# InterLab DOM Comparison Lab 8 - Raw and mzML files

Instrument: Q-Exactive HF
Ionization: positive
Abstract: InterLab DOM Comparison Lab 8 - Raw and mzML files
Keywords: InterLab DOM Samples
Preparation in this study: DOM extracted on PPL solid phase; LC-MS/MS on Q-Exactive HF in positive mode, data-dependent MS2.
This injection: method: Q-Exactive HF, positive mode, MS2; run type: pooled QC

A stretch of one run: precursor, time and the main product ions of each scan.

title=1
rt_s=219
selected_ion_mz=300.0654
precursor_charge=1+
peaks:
106.0655; 2%,
192.0330; 15%,
207.8757; 2%,
210.0437; 52%,
217.8939; 8%,
217.9074; 7%,
218.0126; 3%,
225.8862; 3%,
228.0538; 11%,
233.0605; 5%,
235.8707; 4%,
236.0229; 59%,
245.0282; 1%,
253.8813; 2%,
254.0335; 100%,
258.8862; 3%,
259.0390; 20%,
272.0438; 9%,
276.8972; 1%,
276.9768; 2%,
277.0494; 13%,
300.0649; 2%

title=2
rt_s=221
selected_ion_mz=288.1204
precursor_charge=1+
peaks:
50.9646; 3%,
52.0766; 3%,
87.0176; 3%,
151.8650; 4%,
156.0113; 12%,
213.1892; 4%,
222.0622; 4%,
246.2041; 4%,
288.1205; 100%

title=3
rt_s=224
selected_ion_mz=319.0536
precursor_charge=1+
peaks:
52.9749; 2%,
68.9928; 2%,
83.0435; 2%,
92.0921; 2%,
170.8945; 2%,
197.0960; 2%,
201.0247; 2%,
213.9848; 8%,
231.9951; 100%,
237.0006; 3%,
250.0056; 77%,
255.0111; 52%,
268.0167; 2%,
273.0216; 21%,
278.0267; 10%,
296.0387; 3%,
301.6943; 5%

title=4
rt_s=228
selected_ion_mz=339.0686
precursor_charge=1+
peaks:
74.0971; 8%,
84.9603; 72%,
89.9229; 6%,
96.8943; 6%,
102.9707; 16%,
120.9811; 7%,
230.1829; 6%,
288.0582; 24%,
298.0424; 24%,
301.6922; 9%,
306.0687; 12%,
315.8854; 8%,
316.0529; 100%,
334.0639; 26%,
339.0685; 25%

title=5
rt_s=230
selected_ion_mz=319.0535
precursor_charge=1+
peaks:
105.0703; 2%,
141.8416; 2%,
153.8636; 2%,
158.0242; 2%,
213.9846; 9%,
219.2255; 2%,
231.9951; 100%,
237.0011; 3%,
245.0784; 2%,
250.0058; 72%,
255.0112; 53%,
273.0220; 19%,
278.0275; 8%,
301.6863; 4%,
312.3252; 2%

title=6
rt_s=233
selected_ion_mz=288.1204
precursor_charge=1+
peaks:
52.9764; 6%,
76.8758; 5%,
86.1131; 5%,
137.8884; 7%,
201.0251; 6%,
220.0858; 6%,
259.8665; 5%,
288.1205; 100%

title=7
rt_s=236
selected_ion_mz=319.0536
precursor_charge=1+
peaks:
83.8662; 2%,
85.8921; 2%,
117.8850; 2%,
139.0878; 2%,
143.9046; 2%,
202.1264; 2%,
213.9849; 9%,
231.9952; 100%,
237.0004; 4%,
249.2060; 2%,
249.2581; 2%,
250.0057; 81%,
255.0111; 53%,
273.0219; 23%,
278.0271; 13%,
299.7560; 2%,
301.6858; 3%,
301.7021; 3%

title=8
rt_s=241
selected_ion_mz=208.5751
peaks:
57.0707; 59%,
128.0092; 2%,
137.0145; 16%,
146.0199; 10%,
156.0406; 12%,
165.0458; 100%,
174.0511; 69%,
177.0556; 2%,
183.0564; 2%,
188.0618; 16%,
195.9748; 2%,
197.0674; 4%

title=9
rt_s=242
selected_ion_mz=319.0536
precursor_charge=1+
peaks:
95.9940; 2%,
140.0225; 2%,
197.0958; 3%,
205.1429; 2%,
213.9847; 9%,
219.0516; 7%,
219.0646; 14%,
225.0914; 5%,
231.9951; 100%,
237.0009; 3%,
250.0057; 84%,
255.0109; 48%,
273.0214; 20%,
278.0270; 12%,
296.0380; 3%,
297.0665; 2%,
301.7017; 2%,
319.0522; 2%

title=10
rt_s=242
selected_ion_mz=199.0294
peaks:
74.0971; 10%,
95.0497; 5%,
97.0081; 9%,
100.0760; 4%,
106.9923; 32%,
115.9643; 8%,
116.9622; 7%,
125.0027; 100%,
126.9556; 5%,
127.9591; 3%,
130.0082; 7%,
133.9748; 4%,
134.9727; 9%,
141.0005; 14%,
144.9659; 6%,
148.0185; 12%,
156.9662; 3%,
158.0029; 71%,
158.0272; 4%,
167.0706; 3%,
176.0134; 51%,
199.0294; 5%

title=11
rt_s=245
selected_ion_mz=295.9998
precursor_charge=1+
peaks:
64.0191; 3%,
76.9554; 3%,
156.0956; 3%,
167.9957; 15%,
169.0233; 3%,
172.0442; 3%,
176.0006; 5%,
191.0112; 5%,
194.0112; 31%,
208.8833; 6%,
217.0276; 4%,
226.8933; 12%,
231.9952; 18%,
249.9673; 17%,
250.0059; 11%,
254.9730; 34%,
255.0110; 6%,
272.8359; 10%,
272.9838; 100%,
273.0208; 4%,
278.0269; 3%,
295.9995; 32%

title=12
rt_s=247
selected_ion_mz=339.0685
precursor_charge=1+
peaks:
54.9763; 5%,
76.0233; 5%,
80.1047; 6%,
84.9603; 81%,
102.9707; 15%,
239.2350; 5%,
274.9792; 8%,
288.0575; 26%,
298.0429; 21%,
301.7033; 13%,
306.0685; 8%,
316.0526; 100%,
334.0631; 23%,
339.0687; 31%

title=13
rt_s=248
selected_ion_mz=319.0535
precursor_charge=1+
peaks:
80.0238; 1%,
83.1190; 1%,
103.8646; 1%,
146.8761; 1%,
195.9745; 2%,
213.0911; 2%,
213.9847; 7%,
220.9962; 2%,
221.0073; 11%,
231.9951; 100%,
237.0010; 4%,
250.0056; 79%,
255.0110; 54%,
268.0166; 2%,
273.0213; 23%,
278.0267; 13%,
296.0379; 2%,
296.2594; 2%,
301.6939; 2%,
315.1172; 1%

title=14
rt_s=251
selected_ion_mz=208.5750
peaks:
56.9655; 1%,
57.0706; 61%,
128.0092; 3%,
137.0145; 16%,
146.0198; 8%,
147.0350; 1%,
156.0405; 9%,
165.0458; 100%,
174.0511; 59%,
177.0554; 1%,
188.0619; 15%,
195.9744; 3%,
197.0670; 3%

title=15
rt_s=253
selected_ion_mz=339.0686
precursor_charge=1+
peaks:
57.9334; 5%,
84.9603; 69%,
102.0097; 5%,
102.9707; 12%,
166.9757; 6%,
200.2193; 6%,
221.2471; 31%,
288.0576; 17%,
298.0419; 21%,
306.0667; 7%,
311.0735; 6%,
315.8880; 6%,
316.0526; 100%,
334.0634; 27%,
339.0693; 24%

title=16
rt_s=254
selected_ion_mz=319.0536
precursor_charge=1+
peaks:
70.9568; 1%,
147.1098; 1%,
170.1718; 1%,
213.9841; 6%,
220.2315; 10%,
231.9951; 100%,
237.0007; 3%,
250.0057; 76%,
255.0110; 49%,
273.0213; 22%,
278.0268; 13%,
295.9863; 1%,
296.0375; 3%,
301.6966; 2%

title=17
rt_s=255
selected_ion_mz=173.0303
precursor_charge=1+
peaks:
89.9404; 4%,
90.9037; 4%,
99.0038; 6%,
107.9508; 7%,
108.9512; 3%,
113.9639; 3%,
122.0195; 34%,
125.9613; 11%,
126.9617; 5%,
128.9509; 2%,
130.9666; 11%,
131.9298; 5%,
131.9662; 7%,
132.0037; 17%,
145.0354; 5%,
146.9615; 3%,
148.9771; 32%,
149.9405; 22%,
149.9783; 20%,
150.0142; 100%,
167.9510; 3%,
173.0303; 18%

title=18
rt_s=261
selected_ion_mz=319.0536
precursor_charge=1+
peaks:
92.9750; 2%,
195.9736; 2%,
213.0909; 5%,
213.9843; 8%,
220.9945; 3%,
221.0075; 11%,
231.9951; 100%,
237.0010; 2%,
250.0058; 73%,
250.0381; 2%,
255.0111; 45%,
268.0162; 2%,
273.0215; 22%,
278.0276; 13%,
296.0374; 5%,
301.6906; 2%

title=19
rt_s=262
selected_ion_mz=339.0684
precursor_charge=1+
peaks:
62.0582; 6%,
79.9934; 5%,
84.9603; 72%,
102.9706; 18%,
152.0471; 12%,
219.2440; 50%,
219.2572; 9%,
253.0274; 6%,
257.1530; 6%,
288.0575; 27%,
298.0420; 21%,
301.6943; 11%,
306.0691; 10%,
311.0439; 5%,
316.0526; 100%,
334.0630; 18%,
339.0693; 22%

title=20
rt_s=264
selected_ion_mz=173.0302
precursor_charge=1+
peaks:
89.9404; 6%,
90.9037; 3%,
90.9408; 3%,
99.0038; 7%,
107.9508; 8%,
108.9513; 4%,
122.0195; 37%,
125.9612; 12%,
126.9614; 5%,
128.9509; 3%,
130.9665; 13%,
131.9301; 7%,
131.9669; 7%,
131.9699; 4%,
132.0037; 17%,
145.0353; 6%,
146.9614; 3%,
148.9771; 36%,
149.9404; 18%,
149.9786; 22%,
150.0142; 100%,
173.0303; 20%

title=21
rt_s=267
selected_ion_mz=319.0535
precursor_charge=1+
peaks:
93.0703; 1%,
97.0202; 1%,
194.8668; 2%,
195.9746; 2%,
213.9846; 7%,
220.0508; 1%,
231.9951; 100%,
237.0008; 4%,
250.0056; 78%,
255.0112; 51%,
273.0217; 21%,
278.0273; 13%,
296.0378; 3%,
301.6953; 3%,
301.8355; 2%,
316.2562; 2%

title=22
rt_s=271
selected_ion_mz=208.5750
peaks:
57.0706; 59%,
95.0496; 1%,
128.0094; 2%,
137.0145; 18%,
146.0197; 11%,
147.0355; 3%,
156.0404; 13%,
160.0303; 2%,
165.0458; 100%,
174.0511; 66%,
177.0555; 2%,
183.0564; 1%,
188.0617; 22%,
195.9745; 2%,
197.0671; 5%

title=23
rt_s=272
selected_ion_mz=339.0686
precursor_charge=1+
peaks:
84.9603; 84%,
98.9132; 6%,
102.9708; 14%,
120.9374; 6%,
120.9422; 5%,
120.9809; 7%,
152.0462; 7%,
221.2524; 44%,
277.8330; 6%,
288.0576; 25%,
292.9260; 7%,
298.0422; 22%,
301.6860; 10%,
301.7042; 10%,
306.0688; 13%,
315.8875; 8%,
316.0528; 100%,
322.8451; 6%,
334.0425; 7%,
334.0634; 26%,
339.0679; 29%

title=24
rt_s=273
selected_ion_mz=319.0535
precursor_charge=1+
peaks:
52.9596; 2%,
70.0725; 1%,
103.9457; 2%,
107.0494; 3%,
125.1324; 1%,
132.8922; 2%,
176.9615; 2%,
213.0901; 3%,
213.9843; 8%,
225.0912; 1%,
231.9951; 100%,
237.0004; 4%,
250.0056; 77%,
255.0108; 49%,
268.0158; 3%,
273.0215; 20%,
278.0269; 15%,
279.0683; 1%,
283.7993; 1%,
296.0372; 4%,
301.6938; 4%,
319.0523; 2%

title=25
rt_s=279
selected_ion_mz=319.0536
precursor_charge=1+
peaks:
60.0780; 1%,
61.0331; 1%,
149.1756; 2%,
154.9552; 2%,
213.9845; 9%,
231.9951; 100%,
237.0005; 4%,
250.0057; 79%,
255.0110; 56%,
264.2985; 2%,
268.0165; 3%,
273.0215; 23%,
273.1085; 1%,
278.0275; 17%,
296.0374; 3%

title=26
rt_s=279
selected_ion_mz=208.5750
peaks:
57.0706; 71%,
105.1418; 1%,
137.0145; 17%,
146.0197; 9%,
147.0357; 1%,
156.0405; 12%,
160.0303; 3%,
165.0458; 100%,
174.0511; 72%,
183.0567; 1%,
188.0618; 21%,
195.9748; 2%,
197.0672; 4%

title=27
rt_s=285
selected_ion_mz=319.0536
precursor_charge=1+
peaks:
83.9203; 3%,
85.8786; 2%,
166.1858; 3%,
213.9852; 5%,
215.1772; 42%,
215.1904; 33%,
231.9951; 100%,
237.0007; 3%,
250.0057; 76%,
255.0112; 51%,
273.0217; 23%,
278.0042; 3%,
278.0266; 15%,
296.0376; 4%,
301.6924; 12%

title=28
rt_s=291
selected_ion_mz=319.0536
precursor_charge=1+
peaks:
50.0112; 2%,
74.9319; 2%,
86.0057; 2%,
117.1097; 2%,
195.9741; 4%,
208.1409; 2%,
213.9846; 8%,
220.2318; 14%,
220.2448; 4%,
231.9953; 100%,
237.0005; 4%,
250.0058; 87%,
255.0112; 53%,
273.0214; 27%,
278.0272; 20%,
294.2036; 2%,
296.0372; 4%,
301.6933; 3%

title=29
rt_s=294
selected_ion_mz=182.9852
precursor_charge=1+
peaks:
56.9430; 3%,
59.9311; 2%,
72.9378; 15%,
90.9482; 12%,
97.9692; 2%,
100.9574; 2%,
108.9586; 4%,
113.9640; 100%,
118.9676; 45%,
123.0806; 3%,
131.9744; 56%,
137.0960; 1%,
141.9587; 27%,
141.9834; 32%,
148.9771; 3%,
150.9572; 4%,
154.9902; 26%,
159.9316; 2%,
159.9692; 47%,
165.0911; 2%,
173.9732; 2%,
182.9852; 19%

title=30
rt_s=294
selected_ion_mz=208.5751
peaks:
53.0029; 1%,
57.0707; 69%,
128.0094; 1%,
137.0145; 17%,
146.0198; 10%,
147.0355; 2%,
156.0403; 11%,
165.0458; 100%,
174.0511; 62%,
177.0552; 2%,
183.0564; 2%,
188.0617; 25%,
195.9747; 2%,
197.0674; 7%

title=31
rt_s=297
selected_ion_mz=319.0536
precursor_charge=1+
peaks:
112.0827; 2%,
154.8789; 2%,
213.9847; 7%,
220.2297; 11%,
231.9951; 100%,
237.0003; 3%,
250.0057; 73%,
255.0111; 56%,
268.0168; 2%,
273.0215; 23%,
278.0271; 16%,
296.0384; 2%,
301.6927; 3%,
310.2974; 2%

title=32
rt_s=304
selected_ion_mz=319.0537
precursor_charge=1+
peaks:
71.9011; 1%,
82.0099; 2%,
87.9160; 1%,
125.8928; 2%,
150.9005; 1%,
213.9843; 10%,
217.1342; 26%,
231.9951; 100%,
237.0005; 3%,
250.0056; 77%,
255.0111; 57%,
273.0216; 22%,
278.0271; 19%,
296.0389; 3%,
301.6877; 4%,
301.7054; 3%

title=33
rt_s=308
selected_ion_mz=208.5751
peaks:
57.0707; 62%,
95.0497; 1%,
128.0097; 2%,
137.0145; 15%,
146.0199; 8%,
147.0356; 2%,
156.0404; 12%,
160.0310; 2%,
165.0458; 100%,
174.0511; 58%,
183.0564; 2%,
188.0618; 27%,
195.9748; 2%,
197.0667; 6%

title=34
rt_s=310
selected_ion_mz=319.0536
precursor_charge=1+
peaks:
105.1435; 2%,
195.9751; 2%,
213.9847; 6%,
231.9950; 100%,
237.0013; 3%,
250.0056; 70%,
255.0109; 55%,
267.2048; 2%,
273.0215; 20%,
278.0272; 13%,
296.0383; 4%,
301.6961; 6%

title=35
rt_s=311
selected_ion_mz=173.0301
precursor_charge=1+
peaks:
89.9404; 4%,
90.9039; 3%,
99.0038; 6%,
107.9509; 4%,
108.9514; 2%,
113.9640; 2%,
122.0195; 35%,
125.9613; 8%,
126.9618; 4%,
128.9508; 3%,
130.9666; 9%,
131.9301; 4%,
131.9668; 4%,
131.9700; 5%,
132.0038; 16%,
145.0353; 6%,
146.9613; 2%,
148.9771; 27%,
149.9405; 13%,
149.9788; 15%,
150.0143; 100%,
173.0303; 23%

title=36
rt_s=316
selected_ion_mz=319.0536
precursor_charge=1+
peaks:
109.0547; 2%,
115.1010; 1%,
213.9846; 6%,
221.1191; 5%,
221.1330; 7%,
231.9951; 100%,
237.0012; 3%,
250.0057; 77%,
255.0110; 54%,
273.0214; 22%,
278.0269; 16%,
296.0375; 4%,
301.6920; 3%,
319.0534; 2%

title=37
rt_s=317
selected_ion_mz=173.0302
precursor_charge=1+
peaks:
89.9405; 4%,
90.9038; 2%,
99.0037; 5%,
107.9509; 7%,
108.9512; 2%,
113.9641; 2%,
122.0194; 38%,
125.9612; 10%,
126.9615; 4%,
130.9665; 11%,
131.9299; 3%,
131.9661; 5%,
131.9697; 4%,
132.0037; 18%,
145.0353; 7%,
146.9614; 2%,
148.9771; 30%,
149.9404; 14%,
149.9783; 18%,
150.0142; 100%,
167.9512; 2%,
173.0302; 25%

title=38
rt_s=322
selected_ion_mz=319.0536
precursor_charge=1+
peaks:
59.0600; 2%,
213.9848; 9%,
221.1204; 5%,
221.1342; 8%,
231.9952; 100%,
237.0011; 4%,
250.0057; 75%,
255.0111; 58%,
268.0153; 3%,
273.0215; 25%,
278.0269; 18%,
296.0378; 5%,
301.6939; 2%

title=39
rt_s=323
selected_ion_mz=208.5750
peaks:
53.0029; 1%,
57.0707; 68%,
128.0093; 2%,
137.0145; 18%,
146.0197; 10%,
147.0357; 4%,
156.0404; 11%,
160.0305; 2%,
164.9626; 1%,
165.0458; 100%,
174.0511; 66%,
177.0550; 2%,
183.0564; 2%,
188.0618; 30%,
195.9743; 2%,
197.0669; 7%

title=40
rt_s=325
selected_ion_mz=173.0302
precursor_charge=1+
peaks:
89.9405; 4%,
90.9036; 3%,
90.9409; 2%,
99.0037; 6%,
107.9508; 6%,
108.9513; 2%,
122.0195; 37%,
125.9612; 9%,
126.9616; 5%,
128.9512; 3%,
130.9665; 10%,
131.9298; 4%,
131.9669; 5%,
131.9698; 3%,
132.0037; 19%,
145.0353; 8%,
146.9615; 2%,
148.9771; 27%,
149.9404; 13%,
149.9798; 17%,
150.0142; 100%,
173.0302; 25%

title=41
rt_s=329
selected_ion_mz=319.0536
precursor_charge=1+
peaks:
70.0558; 2%,
93.9250; 2%,
98.1120; 1%,
99.1156; 2%,
144.1811; 2%,
194.1241; 2%,
213.9849; 8%,
221.1188; 5%,
221.1323; 8%,
231.9952; 100%,
237.0011; 4%,
250.0058; 83%,
255.0112; 56%,
273.0217; 23%,
278.0272; 19%,
296.0386; 3%,
319.0578; 2%

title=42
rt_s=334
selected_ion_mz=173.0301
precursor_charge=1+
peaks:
89.9404; 4%,
90.9037; 3%,
99.0038; 5%,
107.9509; 4%,
108.9512; 2%,
122.0195; 37%,
125.9612; 9%,
126.9616; 5%,
128.9509; 3%,
130.9666; 10%,
131.9299; 4%,
131.9669; 5%,
131.9700; 3%,
132.0037; 19%,
145.0354; 6%,
146.9614; 3%,
148.9771; 26%,
149.9405; 12%,
149.9781; 17%,
150.0142; 100%,
167.9514; 2%,
173.0302; 27%

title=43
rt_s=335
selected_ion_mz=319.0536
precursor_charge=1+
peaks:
51.0578; 2%,
52.0255; 2%,
54.9904; 2%,
56.0373; 2%,
72.9850; 2%,
141.8900; 2%,
141.9570; 2%,
213.9847; 9%,
231.9952; 100%,
237.0014; 3%,
250.0058; 76%,
255.0112; 61%,
273.0216; 25%,
278.0270; 19%,
296.0385; 3%,
300.0117; 2%,
301.6870; 2%

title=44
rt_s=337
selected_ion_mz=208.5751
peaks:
53.0029; 1%,
57.0707; 68%,
128.0093; 2%,
137.0146; 16%,
146.0199; 12%,
147.0355; 2%,
156.0406; 13%,
160.0302; 2%,
165.0459; 100%,
166.0478; 2%,
174.0511; 61%,
186.9372; 1%,
188.0619; 32%,
195.9745; 2%,
197.0668; 6%

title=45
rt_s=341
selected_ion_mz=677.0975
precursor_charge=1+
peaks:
80.0951; 12%,
85.0841; 11%,
101.9898; 10%,
108.0448; 18%,
125.1561; 12%,
130.8653; 10%,
140.0166; 22%,
156.0114; 70%,
158.0269; 15%,
167.0704; 100%,
193.0862; 16%,
208.0966; 14%,
230.9740; 12%,
256.0211; 39%,
267.0801; 40%,
301.6915; 29%,
390.0577; 13%,
394.2766; 12%,
422.0829; 49%,
443.2679; 13%,
523.6542; 10%,
670.7590; 11%

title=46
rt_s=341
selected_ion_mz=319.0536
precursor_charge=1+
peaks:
104.0173; 2%,
213.9844; 7%,
231.9952; 100%,
237.0006; 4%,
250.0058; 71%,
255.0112; 61%,
268.0170; 2%,
273.0215; 25%,
278.0271; 19%,
282.7016; 1%,
296.0374; 4%,
301.6905; 2%,
319.0541; 2%

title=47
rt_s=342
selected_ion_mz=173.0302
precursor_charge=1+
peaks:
89.9405; 4%,
90.9039; 3%,
99.0037; 5%,
107.9508; 6%,
108.9513; 2%,
113.9641; 2%,
122.0195; 38%,
125.9613; 9%,
126.9616; 4%,
128.9509; 3%,
130.9665; 9%,
131.9301; 3%,
131.9659; 4%,
131.9702; 3%,
132.0038; 17%,
145.0354; 7%,
146.9613; 2%,
148.9771; 26%,
149.9405; 12%,
149.9794; 16%,
150.0143; 100%,
173.0303; 27%

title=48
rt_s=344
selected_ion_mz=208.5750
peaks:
53.0030; 1%,
57.0707; 76%,
128.0093; 2%,
137.0145; 16%,
146.0198; 9%,
147.0357; 3%,
156.0403; 10%,
160.0307; 2%,
165.0458; 100%,
174.0511; 56%,
177.0555; 2%,
183.0571; 2%,
188.0618; 39%,
195.9748; 2%,
197.0669; 8%

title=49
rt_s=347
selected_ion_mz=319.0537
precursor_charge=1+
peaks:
117.1327; 1%,
192.9804; 1%,
195.9744; 3%,
201.0048; 2%,
213.9844; 9%,
231.9952; 100%,
237.0008; 4%,
250.0058; 81%,
255.0110; 60%,
268.0167; 2%,
273.0217; 27%,
278.0273; 19%,
296.0374; 3%,
301.6996; 2%,
319.0535; 3%

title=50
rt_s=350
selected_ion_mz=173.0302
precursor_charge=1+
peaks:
89.9404; 4%,
90.9038; 2%,
99.0037; 5%,
104.0093; 2%,
107.9508; 4%,
122.0195; 36%,
125.9612; 9%,
126.9615; 3%,
128.9509; 2%,
130.9665; 9%,
131.9298; 3%,
131.9668; 4%,
131.9700; 3%,
132.0037; 18%,
145.0352; 6%,
146.9612; 3%,
148.9771; 22%,
149.9405; 10%,
149.9785; 16%,
150.0142; 100%,
167.9510; 2%,
173.0302; 26%

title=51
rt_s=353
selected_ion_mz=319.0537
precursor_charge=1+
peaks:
100.8772; 2%,
120.9380; 1%,
183.1656; 2%,
213.9847; 7%,
221.2492; 6%,
221.2628; 6%,
231.9951; 100%,
237.0010; 4%,
250.0057; 63%,
255.0111; 61%,
268.0161; 2%,
273.0216; 21%,
278.0273; 22%,
278.9460; 2%,
296.0382; 6%,
301.7007; 2%,
319.0540; 2%

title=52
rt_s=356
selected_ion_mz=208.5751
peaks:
57.0707; 75%,
95.0496; 1%,
128.0095; 2%,
137.0146; 14%,
146.0198; 12%,
147.0354; 2%,
156.0405; 12%,
160.0306; 3%,
164.9620; 1%,
165.0458; 100%,
174.0511; 62%,
188.0618; 33%,
195.9747; 2%,
197.0671; 8%

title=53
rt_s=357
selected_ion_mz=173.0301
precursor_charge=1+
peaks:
71.9300; 2%,
89.9404; 3%,
90.9038; 2%,
99.0037; 6%,
107.9508; 5%,
108.9512; 2%,
122.0195; 37%,
125.9612; 7%,
126.9616; 4%,
128.9509; 2%,
130.9666; 9%,
131.9299; 3%,
131.9658; 4%,
131.9699; 4%,
132.0037; 19%,
145.0353; 9%,
146.9614; 2%,
148.9771; 27%,
149.9405; 11%,
149.9778; 16%,
150.0142; 100%,
173.0302; 30%

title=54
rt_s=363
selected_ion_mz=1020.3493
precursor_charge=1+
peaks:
214.7626; 29%,
215.9713; 6%,
255.2104; 5%,
273.2215; 4%,
275.9926; 80%,
287.9922; 7%,
289.0005; 6%,
299.9920; 6%,
318.0033; 7%,
336.0133; 5%,
360.0141; 7%,
378.0241; 100%,
474.1695; 5%,
518.1951; 7%,
534.1917; 10%,
535.1971; 5%,
540.0775; 6%,
552.2014; 5%,
575.2185; 4%,
576.2011; 41%,
696.2443; 24%,
697.2558; 5%

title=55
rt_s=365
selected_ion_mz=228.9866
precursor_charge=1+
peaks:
55.9352; 10%,
57.0707; 50%,
105.9352; 13%,
123.9455; 13%,
128.9508; 24%,
146.9615; 15%,
156.0406; 13%,
163.9403; 47%,
164.9424; 30%,
165.0458; 100%,
174.0511; 58%,
181.9506; 37%,
182.9532; 20%,
186.9568; 28%,
187.9587; 37%,
188.0616; 42%,
197.0675; 13%,
205.9696; 11%,
220.8070; 17%,
220.8246; 11%,
220.8360; 11%,
220.8464; 12%

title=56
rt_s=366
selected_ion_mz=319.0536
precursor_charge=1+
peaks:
64.0186; 2%,
66.8838; 2%,
82.0262; 2%,
131.0748; 2%,
213.9851; 9%,
213.9944; 2%,
220.2439; 7%,
220.2574; 6%,
231.9951; 100%,
237.0005; 4%,
246.9695; 1%,
250.0058; 75%,
255.0112; 56%,
268.0161; 3%,
273.0217; 27%,
278.0273; 24%,
296.0374; 7%,
301.6883; 2%

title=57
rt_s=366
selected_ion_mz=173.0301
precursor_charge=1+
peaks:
89.9404; 3%,
90.9037; 2%,
90.9409; 2%,
99.0038; 5%,
107.9508; 5%,
108.9513; 2%,
122.0195; 39%,
125.9613; 9%,
126.9614; 4%,
128.9509; 2%,
130.9666; 8%,
131.9301; 3%,
131.9669; 2%,
131.9698; 4%,
132.0037; 19%,
145.0354; 7%,
146.9615; 2%,
148.9771; 22%,
149.9404; 10%,
149.9779; 14%,
150.0142; 100%,
173.0302; 31%

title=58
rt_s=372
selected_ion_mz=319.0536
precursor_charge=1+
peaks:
67.0685; 2%,
130.0883; 2%,
141.0629; 2%,
201.8768; 2%,
213.9855; 9%,
220.2408; 17%,
231.9952; 100%,
237.0014; 5%,
250.0058; 74%,
255.0112; 59%,
268.0173; 2%,
273.0217; 29%,
278.0273; 27%,
296.0376; 7%,
303.1469; 2%

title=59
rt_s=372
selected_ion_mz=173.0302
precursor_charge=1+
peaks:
89.9404; 3%,
90.9038; 2%,
90.9409; 1%,
99.0037; 5%,
107.9508; 5%,
108.9513; 2%,
122.0195; 41%,
125.9612; 8%,
126.9616; 3%,
128.9511; 2%,
130.9666; 9%,
131.9301; 3%,
131.9669; 3%,
131.9702; 2%,
132.0037; 17%,
145.0353; 7%,
146.9614; 3%,
148.9771; 24%,
149.9404; 11%,
149.9807; 16%,
150.0142; 100%,
173.0302; 32%

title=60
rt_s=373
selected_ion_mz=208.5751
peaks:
57.0707; 82%,
128.0093; 4%,
137.0145; 18%,
145.8534; 1%,
146.0199; 10%,
147.0361; 2%,
147.9993; 1%,
156.0406; 10%,
160.0305; 3%,
164.9626; 1%,
165.0459; 100%,
169.0361; 1%,
174.0512; 70%,
177.0555; 2%,
188.0618; 45%,
195.9747; 2%,
197.0671; 11%

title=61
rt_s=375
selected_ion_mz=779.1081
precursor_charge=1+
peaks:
61.9333; 3%,
70.0384; 3%,
108.0447; 3%,
156.0113; 8%,
162.0656; 3%,
176.0958; 2%,
214.1475; 3%,
221.0098; 21%,
229.8464; 3%,
235.0536; 100%,
242.0808; 4%,
290.0470; 3%,
301.6887; 4%,
320.8031; 3%,
390.0569; 16%,
412.6823; 3%,
432.1798; 3%,
524.0947; 11%,
607.1630; 3%,
648.5701; 3%,
779.1063; 4%

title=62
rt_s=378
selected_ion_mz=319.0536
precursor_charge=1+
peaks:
63.9953; 2%,
71.9419; 1%,
127.9030; 1%,
195.9739; 3%,
213.9844; 10%,
231.9951; 100%,
237.0009; 6%,
250.0057; 80%,
250.1123; 1%,
255.0110; 63%,
273.0216; 26%,
278.0271; 27%,
296.0379; 3%,
301.6891; 2%

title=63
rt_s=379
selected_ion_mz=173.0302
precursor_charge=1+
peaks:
89.9404; 3%,
90.9038; 2%,
99.0038; 6%,
107.9509; 5%,
108.9513; 2%,
122.0195; 34%,
123.9458; 1%,
125.9611; 6%,
126.9617; 4%,
128.9509; 1%,
130.9666; 10%,
131.9299; 4%,
131.9662; 4%,
132.0038; 16%,
145.0352; 8%,
146.9612; 2%,
148.9771; 22%,
149.9404; 9%,
149.9802; 15%,
150.0142; 100%,
167.9509; 1%,
173.0303; 31%
